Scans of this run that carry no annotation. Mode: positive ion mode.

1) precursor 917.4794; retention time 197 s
{[70.0358, 9] [86.0329, 8] [120.0572, 12] [155.0611, 8] [171.0588, 28] [188.0849, 20] [189.0695, 35] [227.0866, 9] [290.1403, 10] [302.1637, 8] [318.1358, 34] [403.2247, 14] [418.2032, 9] [431.2261, 22] [446.1987, 16] [460.2483, 8] [488.2472, 13] [514.2626, 10] [531.2908, 11] [559.2832, 21] [560.2881, 8] [573.3378, 22] [588.3121, 12] [601.3357, 34] [602.3333, 12] [616.3109, 20] [701.3989, 32] [702.3990, 12] [711.3846, 23] [712.3895, 11] [729.3953, 100] [730.3998, 41] [731.3981, 8] [789.4205, 26] [790.4205, 10] [917.4777, 44]}

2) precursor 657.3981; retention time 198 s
{[70.0365, 5] [120.0577, 3] [126.0323, 4] [169.1146, 4] [171.1303, 10] [195.0959, 4] [197.1117, 5] [199.1272, 17] [200.1313, 2] [263.1264, 58] [264.1301, 10] [296.1851, 2] [298.2015, 2] [360.1836, 100] [361.1868, 26] [362.1906, 3] [459.2548, 4]}

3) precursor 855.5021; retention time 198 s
{[169.1150, 2] [197.1117, 6] [199.0913, 4] [263.1265, 16] [264.1293, 2] [280.1542, 2] [296.1864, 6] [298.1660, 16] [299.1696, 3] [360.1841, 100] [361.1872, 23] [362.1894, 3] [369.2423, 5] [379.2275, 2] [395.2600, 4] [397.2385, 34] [398.2415, 8] [459.2554, 5] [468.3134, 7] [478.2986, 5] [496.3096, 36] [497.3129, 11] [593.3655, 3] [855.5012, 17]}

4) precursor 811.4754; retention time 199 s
{[127.0638, 2] [155.0615, 6] [169.1147, 5] [197.1120, 5] [226.1407, 5] [254.1368, 13] [255.1400, 2] [263.1267, 21] [264.1302, 3] [296.1870, 2] [308.1872, 4] [325.2141, 13] [326.2155, 3] [351.1953, 2] [353.2100, 21] [354.2138, 4] [360.1837, 100] [361.1871, 23] [362.1894, 3] [407.2590, 3] [424.2862, 13] [425.2903, 4] [452.2816, 18] [453.2849, 6] [459.2556, 4] [549.3380, 3] [811.4734, 6]}

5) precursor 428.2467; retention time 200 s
{[70.0362, 36] [72.0522, 11] [120.0579, 4] [153.0819, 4] [169.1146, 29] [170.1183, 3] [171.0943, 25] [171.1296, 6] [181.0796, 5] [197.1117, 51] [198.1151, 6] [199.0912, 47] [199.1271, 9] [200.0943, 6] [201.1072, 4] [236.1250, 5] [263.1266, 77] [264.1295, 13] [270.1687, 4] [279.1586, 6] [280.1541, 22] [296.1861, 46] [297.1888, 10] [298.1655, 100] [299.1686, 18] [300.1772, 4] [360.1833, 30] [361.1869, 7] [367.2602, 5] [369.2413, 25] [370.2456, 5] [379.2266, 12] [395.2583, 18] [396.2610, 5] [397.2381, 91] [398.2405, 23]}

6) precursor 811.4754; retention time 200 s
{[155.0617, 7] [169.1147, 5] [197.1119, 5] [226.1406, 5] [254.1364, 16] [255.1404, 2] [263.1267, 19] [264.1296, 3] [308.1870, 3] [325.2144, 16] [326.2151, 3] [351.1929, 2] [353.2101, 22] [354.2141, 4] [360.1838, 100] [361.1865, 24] [362.1912, 3] [407.2608, 3] [424.2869, 12] [425.2888, 4] [450.2637, 2] [452.2823, 18] [453.2863, 6] [459.2549, 4] [549.3366, 2] [811.4760, 5]}

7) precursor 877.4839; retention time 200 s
{[86.0694, 1] [120.0569, 2] [129.0802, 1] [136.0526, 1] [143.0596, 1] [155.0606, 1] [171.0573, 1] [189.0684, 1] [199.0917, 1] [207.0964, 1] [227.0865, 1] [263.1241, 1] [326.1961, 1] [360.1848, 1] [378.1259, 1] [397.2370, 1] [446.2638, 1] [481.2398, 1] [490.2979, 1] [496.3121, 1] [518.2934, 1] [598.2811, 1] [686.3859, 3] [687.3885, 1] [730.4122, 3] [731.4144, 2] [776.4496, 1] [833.4572, 22] [834.4587, 10] [835.4636, 3] [836.4560, 1] [849.4271, 1] [850.4226, 1] [859.4770, 1] [860.4893, 1] [877.4836, 100]}

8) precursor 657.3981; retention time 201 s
{[70.0359, 5] [86.0689, 2] [120.0578, 4] [126.0330, 3] [129.0794, 2] [166.0666, 2] [169.1146, 3] [171.0591, 2] [171.1299, 10] [195.0959, 4] [197.1109, 6] [199.1276, 13] [200.1300, 2] [263.1263, 60] [264.1295, 9] [296.1853, 2] [298.2027, 2] [360.1839, 100] [361.1865, 24] [362.1895, 3] [395.2568, 2] [459.2564, 3]}

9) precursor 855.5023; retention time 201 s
{[169.1151, 4] [171.0938, 2] [197.1114, 8] [199.0911, 4] [263.1265, 20] [264.1302, 3] [280.1544, 3] [296.1862, 8] [298.1654, 22] [299.1686, 3] [360.1837, 100] [361.1870, 24] [362.1896, 3] [369.2420, 7] [379.2269, 3] [395.2585, 4] [397.2380, 37] [398.2409, 9] [459.2554, 5] [468.3138, 7] [469.3189, 2] [478.2985, 6] [496.3092, 32] [497.3121, 10] [593.3652, 3] [855.5008, 13]}

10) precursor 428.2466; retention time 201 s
{[70.0362, 39] [72.0517, 12] [120.0577, 7] [166.0662, 5] [169.1147, 31] [171.0936, 28] [171.1301, 8] [181.0791, 6] [197.1116, 48] [198.1154, 5] [199.0907, 45] [199.1276, 9] [200.0941, 5] [209.0759, 4] [236.1259, 6] [263.1263, 67] [264.1305, 12] [270.1689, 5] [279.1580, 7] [280.1549, 19] [281.1562, 4] [296.1859, 43] [297.1881, 8] [298.1656, 100] [299.1687, 19] [300.1784, 4] [360.1835, 25] [361.1849, 6] [367.2639, 6] [369.2419, 25] [370.2455, 6] [379.2268, 10] [395.2578, 19] [396.2611, 4] [397.2379, 89] [398.2416, 19]}

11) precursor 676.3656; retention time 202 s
{[86.0334, 7] [86.0692, 24] [120.0577, 38] [143.0964, 9] [171.0580, 9] [171.0936, 15] [177.0843, 32] [188.1232, 7] [189.0696, 100] [190.0724, 12] [205.0812, 27] [217.1184, 6] [226.1407, 8] [228.1194, 17] [245.1513, 30] [262.1053, 6] [263.1257, 23] [273.1473, 42] [274.1502, 10] [296.1863, 6] [302.1623, 9] [318.1719, 22] [319.1733, 6] [330.1725, 11] [341.2081, 8] [347.1994, 32] [348.2003, 7] [375.1946, 49] [376.1986, 14] [386.2373, 23] [387.2438, 7] [443.2610, 10] [460.2868, 58] [461.2907, 15] [488.2823, 29] [489.2849, 11]}

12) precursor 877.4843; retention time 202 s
{[70.0362, 2] [86.0692, 2] [110.0466, 2] [120.0568, 4] [127.0635, 1] [129.0791, 2] [136.0538, 2] [155.0622, 2] [159.0568, 2] [171.0576, 3] [185.0757, 3] [189.0703, 2] [194.0297, 3] [199.0922, 2] [207.0968, 2] [229.1386, 2] [235.0950, 2] [244.1158, 3] [263.1271, 3] [295.0807, 3] [326.1985, 2] [360.1833, 3] [378.1231, 6] [396.1338, 1] [426.2983, 2] [453.1617, 2] [455.2467, 2] [479.1722, 2] [589.1798, 2] [686.3831, 2] [690.2316, 2] [730.4113, 4] [833.4562, 21] [834.4623, 10] [835.4656, 3] [877.4841, 100]}

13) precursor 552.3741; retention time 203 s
{[70.0363, 11] [86.0695, 7] [126.0320, 3] [183.1314, 38] [184.1347, 5] [211.1283, 48] [212.1317, 8] [229.1401, 100] [230.1435, 14] [306.2070, 4] [324.2188, 10] [325.2215, 2] [342.2294, 5] [439.2869, 3] [552.3734, 8]}

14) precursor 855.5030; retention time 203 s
{[169.1147, 3] [171.0936, 2] [197.1123, 7] [199.0916, 4] [263.1269, 20] [264.1290, 3] [280.1542, 3] [296.1855, 8] [298.1655, 20] [299.1683, 3] [360.1840, 100] [361.1872, 22] [362.1903, 3] [369.2422, 6] [379.2259, 2] [395.2601, 4] [397.2383, 35] [398.2408, 8] [459.2560, 5] [468.3139, 7] [469.3183, 2] [478.2989, 6] [496.3096, 33] [497.3130, 10] [593.3661, 3] [855.5019, 13]}

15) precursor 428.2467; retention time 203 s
{[70.0358, 41] [72.0518, 10] [86.0700, 5] [110.0477, 7] [116.0482, 5] [120.0581, 11] [129.0795, 6] [156.1166, 6] [166.0668, 9] [169.1148, 32] [171.0948, 30] [171.1313, 10] [197.1113, 46] [198.1147, 8] [199.0916, 47] [199.1277, 9] [200.0936, 6] [263.1273, 68] [264.1295, 16] [279.1599, 8] [280.1543, 31] [281.1602, 6] [296.1865, 40] [297.1897, 10] [298.1649, 100] [299.1670, 21] [360.1835, 27] [361.1878, 5] [367.2578, 6] [369.2409, 19] [370.2426, 5] [379.2276, 11] [395.2585, 18] [396.2583, 7] [397.2383, 94] [398.2396, 20]}

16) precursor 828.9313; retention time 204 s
{[70.0362, 3] [86.0688, 3] [115.0626, 7] [120.0575, 5] [147.0553, 5] [183.1311, 3] [189.0700, 4] [198.1069, 5] [199.0917, 3] [209.0752, 6] [226.1037, 17] [227.0949, 3] [244.1151, 24] [245.1159, 4] [296.1486, 4] [323.1600, 7] [324.1462, 3] [341.1730, 100] [342.1762, 20] [395.2230, 8] [406.2043, 5] [434.1980, 23] [435.2004, 7] [436.2486, 8] [488.2485, 4] [507.2129, 6] [526.2668, 13] [527.2728, 3] [531.2545, 8] [532.2555, 3] [616.3486, 4] [644.3370, 9] [645.3416, 8] [673.3398, 20] [674.3402, 8] [675.3435, 3]}

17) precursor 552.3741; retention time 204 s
{[70.0362, 13] [86.0697, 8] [126.0323, 3] [183.1317, 42] [184.1349, 5] [211.1286, 48] [212.1315, 8] [229.1402, 100] [230.1433, 15] [306.2070, 4] [324.2181, 10] [325.2220, 2] [342.2301, 4] [439.2866, 3] [552.3734, 8]}

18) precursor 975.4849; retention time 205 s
{[128.1203, 6] [136.0535, 7] [199.0910, 8] [227.0879, 18] [271.1906, 6] [278.1042, 8] [279.0882, 7] [284.1851, 6] [296.1149, 6] [314.1259, 9] [340.2135, 5] [385.2404, 7] [397.1686, 8] [548.3104, 6] [561.3014, 9] [662.3530, 7] [663.3439, 6] [681.3515, 7] [698.3741, 11] [795.3906, 6] [913.4420, 6] [922.4349, 9] [923.4313, 12] [924.4220, 5] [930.4616, 6] [939.4630, 18] [940.4531, 24] [941.4329, 47] [942.4367, 26] [943.4391, 7] [947.4915, 7] [957.4765, 28] [958.4614, 75] [959.4618, 40] [960.4638, 13] [975.4835, 100]}

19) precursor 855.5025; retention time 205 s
{[120.0573, 7] [155.0630, 3] [169.1142, 4] [171.0948, 3] [189.0680, 3] [197.1118, 9] [199.0905, 4] [227.0873, 2] [229.1399, 3] [263.1263, 17] [264.1297, 4] [280.1525, 3] [296.1856, 8] [298.1646, 13] [299.1646, 3] [341.1758, 2] [360.1838, 100] [361.1875, 22] [362.1883, 4] [369.2437, 5] [379.2253, 3] [395.2577, 4] [397.2378, 25] [398.2425, 6] [459.2555, 5] [460.2549, 2] [468.3159, 7] [469.3183, 2] [478.2960, 4] [479.3021, 3] [496.3091, 30] [497.3103, 7] [498.3149, 3] [507.2121, 4] [852.4153, 2] [855.4974, 12]}

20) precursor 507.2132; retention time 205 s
{[70.0362, 8] [86.0333, 4] [86.0704, 4] [102.0296, 5] [110.0476, 4] [120.0577, 10] [129.0798, 11] [136.0533, 9] [155.0614, 6] [156.1550, 10] [167.0658, 4] [189.0697, 8] [199.0904, 4] [227.0852, 5] [314.1233, 5] [323.1408, 4] [368.1635, 5] [384.2014, 4] [386.1541, 5] [470.1950, 4] [476.1929, 8] [476.6898, 8] [477.1997, 5] [484.7036, 5] [485.2007, 21] [485.7005, 9] [489.1991, 6] [492.2063, 7] [493.2126, 7] [493.7148, 9] [498.2090, 28] [498.7082, 25] [499.2054, 12] [504.2787, 12] [505.2787, 4] [507.2132, 100]}

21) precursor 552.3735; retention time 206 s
{[70.0366, 16] [84.0535, 2] [86.0343, 2] [86.0694, 14] [98.0345, 2] [110.0465, 3] [115.0632, 2] [120.0571, 10] [126.0322, 5] [127.0630, 3] [129.0803, 3] [136.0530, 4] [155.0629, 3] [171.0569, 3] [181.0805, 4] [183.1319, 47] [184.1346, 7] [209.0768, 2] [210.2053, 3] [211.1277, 52] [212.1310, 8] [226.1037, 2] [229.1399, 100] [230.1430, 13] [244.1147, 5] [245.1019, 2] [263.1240, 3] [270.2301, 4] [278.1351, 2] [288.2417, 2] [306.2056, 3] [324.2193, 9] [341.1765, 2] [342.2296, 5] [439.2874, 3] [552.3739, 7]}

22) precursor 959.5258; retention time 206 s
{[120.0571, 13] [155.0621, 11] [171.0577, 24] [188.0858, 26] [189.0697, 42] [244.1147, 10] [290.1421, 11] [302.1597, 9] [318.1355, 42] [319.1381, 12] [335.1625, 10] [341.1708, 8] [403.2275, 14] [431.2250, 33] [432.2277, 10] [460.2524, 21] [488.2459, 43] [489.2505, 16] [505.2753, 12] [573.3397, 52] [574.3429, 22] [601.3336, 81] [602.3399, 24] [630.3572, 16] [658.3571, 40] [659.3620, 16] [743.4471, 43] [744.4489, 16] [753.4309, 13] [771.4408, 100] [772.4478, 57] [773.4508, 13] [788.4401, 9] [789.4165, 44] [790.4222, 16] [959.5250, 56]}

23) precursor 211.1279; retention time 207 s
{[68.0216, 7] [70.0359, 61] [72.0156, 12] [86.0693, 23] [98.0341, 60] [98.9484, 5] [110.0441, 12] [112.0036, 9] [114.0678, 45] [123.0008, 6] [126.0572, 8] [127.0642, 20] [130.9809, 6] [135.0011, 9] [138.1060, 100] [139.1101, 5] [153.0451, 10] [154.0544, 89] [155.0600, 6] [155.1342, 20] [166.1044, 11] [183.1312, 38] [194.1022, 15] [209.1138, 6] [211.1279, 79]}

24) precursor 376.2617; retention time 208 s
{[70.0360, 2] [74.0313, 3] [81.0419, 7] [88.0130, 6] [95.0596, 8] [102.0305, 13] [106.0253, 100] [107.0278, 3] [107.0619, 2] [109.0774, 7] [110.0461, 3] [119.0630, 4] [120.0426, 36] [121.0775, 7] [123.0948, 6] [129.0798, 2] [130.9779, 7] [133.0795, 5] [135.0951, 8] [137.1095, 2] [147.0963, 6] [148.9901, 3] [149.1121, 5] [161.1121, 4] [175.1314, 2] [203.1630, 3] [215.1640, 4] [217.1789, 8] [221.1746, 4] [235.1914, 6] [276.2208, 3] [294.2301, 3] [322.2279, 19] [323.2301, 5] [340.2384, 24] [341.2410, 4]}

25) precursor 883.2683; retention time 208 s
{[120.0574, 22] [137.0016, 49] [159.0569, 37] [166.0308, 33] [185.0739, 55] [189.0686, 10] [194.0276, 75] [195.0316, 8] [242.1006, 22] [268.1156, 8] [286.1276, 9] [295.0813, 48] [296.0862, 9] [343.1498, 10] [360.1850, 18] [378.1220, 90] [379.1233, 17] [396.1312, 16] [414.1456, 16] [453.1550, 17] [461.1650, 16] [479.1726, 100] [480.1780, 29] [497.1833, 15] [536.1971, 47] [537.1985, 12] [554.2080, 19] [589.1749, 16] [611.2294, 17] [672.2143, 99] [673.2192, 28] [690.2251, 58] [691.2311, 26] [747.2474, 42] [748.2498, 19] [883.2717, 8]}

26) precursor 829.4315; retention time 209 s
{[70.0360, 4] [86.0680, 4] [115.0626, 9] [120.0576, 8] [127.0657, 4] [136.0536, 4] [143.0606, 4] [147.0566, 4] [171.0580, 4] [183.1307, 4] [189.0699, 8] [199.0914, 4] [209.0761, 6] [226.1039, 17] [227.0868, 6] [229.1378, 3] [244.1152, 29] [245.1158, 5] [263.1274, 5] [323.1628, 10] [341.1721, 100] [342.1775, 24] [395.2220, 11] [406.2018, 9] [434.1985, 18] [435.1991, 4] [436.2467, 6] [488.2403, 6] [526.2675, 14] [527.2694, 4] [531.2570, 9] [616.3466, 6] [644.3414, 9] [645.3392, 10] [673.3372, 22] [674.3392, 8]}

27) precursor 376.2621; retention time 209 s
{[74.0310, 8] [81.0422, 8] [88.0127, 8] [93.0445, 5] [95.0594, 10] [102.0300, 22] [106.0251, 100] [107.0283, 4] [107.0615, 8] [109.0774, 14] [110.0474, 3] [119.0612, 5] [120.0423, 65] [121.0442, 3] [121.0782, 9] [123.0942, 5] [130.9790, 6] [131.0622, 3] [133.0797, 6] [135.0941, 8] [137.1109, 4] [147.0957, 11] [148.9904, 4] [149.1115, 8] [161.1129, 5] [175.1312, 3] [203.1629, 7] [215.1643, 5] [217.1799, 6] [221.1740, 6] [235.1914, 7] [294.2328, 4] [322.2288, 16] [323.2290, 3] [340.2390, 22] [341.2406, 4]}

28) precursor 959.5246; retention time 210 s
{[86.0690, 7] [120.0574, 10] [171.0571, 20] [188.0855, 11] [189.0713, 21] [263.1255, 10] [290.1400, 11] [318.1368, 23] [318.1715, 7] [335.1612, 7] [360.1823, 39] [403.2281, 10] [409.2019, 10] [431.2244, 24] [460.2510, 16] [488.2473, 31] [489.2533, 8] [505.2750, 10] [508.2745, 9] [573.3391, 40] [574.3427, 15] [601.3343, 58] [602.3358, 22] [630.3618, 15] [640.3423, 7] [658.3533, 22] [659.3615, 8] [743.4468, 35] [744.4526, 17] [753.4320, 9] [771.4420, 100] [772.4449, 40] [773.4501, 11] [789.4185, 57] [790.4180, 24] [959.5246, 52]}

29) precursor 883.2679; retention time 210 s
{[70.0363, 22] [86.0702, 19] [120.0575, 58] [127.0647, 19] [129.0793, 34] [137.0015, 52] [155.0621, 29] [159.0582, 41] [166.0305, 25] [171.0570, 33] [185.0744, 89] [189.0666, 20] [194.0285, 86] [199.0898, 27] [207.0975, 27] [227.0865, 30] [235.0898, 19] [242.0989, 33] [286.1313, 27] [295.0822, 66] [360.1836, 71] [361.1873, 19] [378.1219, 95] [396.1311, 20] [453.1555, 18] [461.1613, 23] [479.1716, 100] [480.1804, 24] [536.1984, 55] [554.2048, 21] [589.1761, 26] [672.2160, 97] [673.2186, 45] [690.2231, 66] [691.2298, 35] [747.2470, 50]}

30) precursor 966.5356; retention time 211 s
{[169.1147, 3] [197.1121, 2] [263.1265, 16] [264.1299, 2] [310.1288, 3] [360.1838, 100] [361.1874, 22] [362.1895, 3] [381.2061, 5] [409.2016, 17] [410.2059, 4] [459.2548, 3] [480.2781, 5] [508.2729, 19] [509.2752, 6] [607.3461, 8] [608.3475, 3]}

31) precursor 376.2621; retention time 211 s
{[67.0256, 3] [74.0318, 8] [81.0414, 8] [88.0125, 7] [91.0278, 3] [95.0596, 12] [102.0297, 20] [106.0251, 100] [107.0609, 4] [109.0766, 12] [120.0421, 67] [121.0457, 4] [121.0787, 9] [123.0948, 10] [130.9793, 6] [133.0794, 8] [135.0942, 9] [137.1108, 4] [145.0791, 3] [147.0962, 6] [148.9927, 5] [149.1124, 4] [151.0893, 4] [159.0974, 3] [161.1124, 7] [203.1626, 7] [217.1786, 6] [221.1744, 3] [235.1921, 11] [251.1873, 3] [294.2327, 4] [322.2278, 21] [323.2296, 6] [338.2258, 3] [340.2396, 25] [341.2400, 5]}

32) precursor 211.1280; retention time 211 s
{[70.0354, 68] [72.0153, 6] [86.0687, 24] [92.9943, 8] [98.0344, 64] [112.0052, 10] [113.0451, 5] [114.0678, 36] [116.9880, 6] [122.9997, 5] [127.0627, 8] [135.0010, 7] [138.1063, 100] [139.1124, 6] [153.0449, 25] [154.0535, 79] [155.0596, 10] [155.1332, 22] [166.1014, 10] [167.0016, 6] [167.1340, 6] [183.1306, 35] [194.0989, 15] [209.1090, 11] [211.1290, 65]}

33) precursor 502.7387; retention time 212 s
{[70.0358, 17] [86.0684, 13] [120.0574, 89] [121.0600, 12] [167.0641, 19] [177.0843, 16] [205.0800, 13] [226.1384, 9] [263.1214, 10] [323.1609, 12] [349.6519, 15] [358.6587, 20] [359.1620, 15] [370.1804, 18] [370.2177, 10] [371.6691, 11] [380.6684, 21] [382.1864, 16] [384.1983, 53] [384.6829, 10] [396.6976, 14] [397.1947, 14] [407.1884, 65] [407.6880, 25] [414.2053, 13] [420.2008, 32] [420.7016, 13] [429.2021, 100] [429.7029, 53] [430.2054, 16] [474.1991, 10] [480.7270, 24] [481.2230, 16] [493.7342, 11] [494.2349, 12] [502.7383, 69]}

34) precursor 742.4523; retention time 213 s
{[70.0354, 24] [84.0531, 17] [86.0329, 16] [86.0698, 42] [120.0575, 100] [127.0631, 24] [129.0796, 71] [136.0542, 49] [147.0922, 14] [155.0627, 42] [157.1141, 22] [159.0718, 24] [169.1146, 17] [171.0582, 18] [183.1314, 50] [189.0699, 39] [207.0962, 32] [211.1280, 62] [212.0855, 14] [217.1185, 17] [219.1355, 15] [229.1389, 18] [231.1555, 20] [262.1262, 28] [263.1264, 24] [302.1399, 15] [324.2204, 23] [360.1830, 20] [399.1965, 18] [441.3031, 50] [442.3036, 18] [448.2385, 19] [512.2852, 19] [625.3698, 16] [740.3509, 20] [742.4500, 16]}

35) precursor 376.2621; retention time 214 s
{[74.0314, 13] [81.0427, 5] [84.0169, 4] [88.0125, 5] [93.0422, 3] [95.0592, 14] [102.0300, 38] [103.0333, 3] [106.0251, 57] [107.0613, 7] [109.0769, 7] [110.0463, 3] [119.0619, 4] [120.0423, 100] [121.0448, 4] [121.0779, 7] [123.0943, 8] [130.9795, 11] [133.0790, 4] [135.0919, 5] [137.1118, 3] [145.0813, 3] [147.0951, 9] [148.9913, 4] [149.1120, 4] [151.0921, 3] [161.1142, 4] [167.0040, 3] [203.1615, 6] [217.1781, 3] [221.1745, 5] [235.1898, 7] [284.1724, 4] [294.2336, 8] [322.2274, 12] [340.2379, 29]}

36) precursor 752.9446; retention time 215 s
{[70.0363, 3] [120.0566, 3] [126.0336, 2] [183.1311, 3] [189.0697, 2] [195.0968, 3] [197.1134, 3] [211.1279, 4] [263.1269, 29] [264.1293, 5] [360.1837, 100] [361.1866, 26] [362.1915, 4] [459.2552, 3] [638.3553, 3] [751.4361, 6]}

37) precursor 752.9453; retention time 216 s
{[70.0362, 4] [120.0577, 4] [126.0325, 2] [195.0950, 3] [197.1116, 3] [211.1279, 3] [263.1264, 33] [264.1301, 5] [308.1860, 3] [360.1836, 100] [361.1862, 23] [362.1871, 3] [459.2557, 2] [537.3016, 2] [638.3489, 4] [751.4348, 5]}

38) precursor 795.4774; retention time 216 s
{[70.0362, 34] [72.0517, 23] [86.0695, 52] [155.0611, 17] [169.1154, 19] [171.0507, 18] [183.1311, 67] [185.1460, 18] [189.0697, 28] [197.1118, 29] [199.0896, 38] [209.0761, 45] [211.1274, 67] [227.0888, 51] [231.1561, 100] [263.1283, 19] [280.1544, 72] [308.1481, 34] [324.2167, 29] [326.1603, 46] [393.2433, 62] [421.2368, 35] [439.2492, 39] [441.3023, 70] [478.2642, 26] [496.2725, 27] [566.3146, 33] [615.3433, 19] [623.8496, 23] [671.3911, 22] [680.3924, 41] [680.8915, 25] [681.3969, 23] [736.9417, 18] [737.4325, 24] [795.4755, 80]}

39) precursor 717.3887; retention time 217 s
{[70.0351, 13] [86.0334, 17] [86.0687, 10] [120.0576, 27] [127.0641, 11] [129.0803, 14] [136.0561, 9] [155.0633, 12] [169.0790, 11] [169.1139, 23] [171.0595, 17] [182.1000, 17] [189.0691, 40] [197.1123, 10] [199.0911, 11] [226.1026, 9] [227.0891, 13] [245.1006, 100] [246.1045, 14] [310.1271, 22] [342.1678, 15] [360.1810, 12] [368.2334, 17] [369.2346, 10] [381.2059, 31] [409.2018, 56] [410.2040, 10] [455.2630, 12] [472.2888, 13] [480.2790, 17] [508.2758, 44] [509.2771, 15] [583.3245, 46] [584.3235, 15] [607.3373, 10] [682.4005, 10]}

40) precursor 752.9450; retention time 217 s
{[70.0362, 3] [120.0571, 2] [126.0325, 3] [183.1329, 2] [195.0958, 4] [197.1115, 2] [211.1299, 3] [263.1265, 34] [264.1310, 7] [308.1852, 2] [360.1838, 100] [361.1862, 23] [362.1883, 4] [409.2396, 2] [459.2580, 4] [638.3533, 4] [733.4260, 2] [751.4376, 5]}

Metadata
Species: Bacillus sp.
Instrument: impact HD
Preparation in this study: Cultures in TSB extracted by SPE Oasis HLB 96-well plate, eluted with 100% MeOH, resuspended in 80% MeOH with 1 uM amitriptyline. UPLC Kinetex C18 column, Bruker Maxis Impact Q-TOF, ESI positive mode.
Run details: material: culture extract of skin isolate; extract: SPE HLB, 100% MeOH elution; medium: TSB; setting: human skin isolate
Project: Human Skin Microbiome Isolates
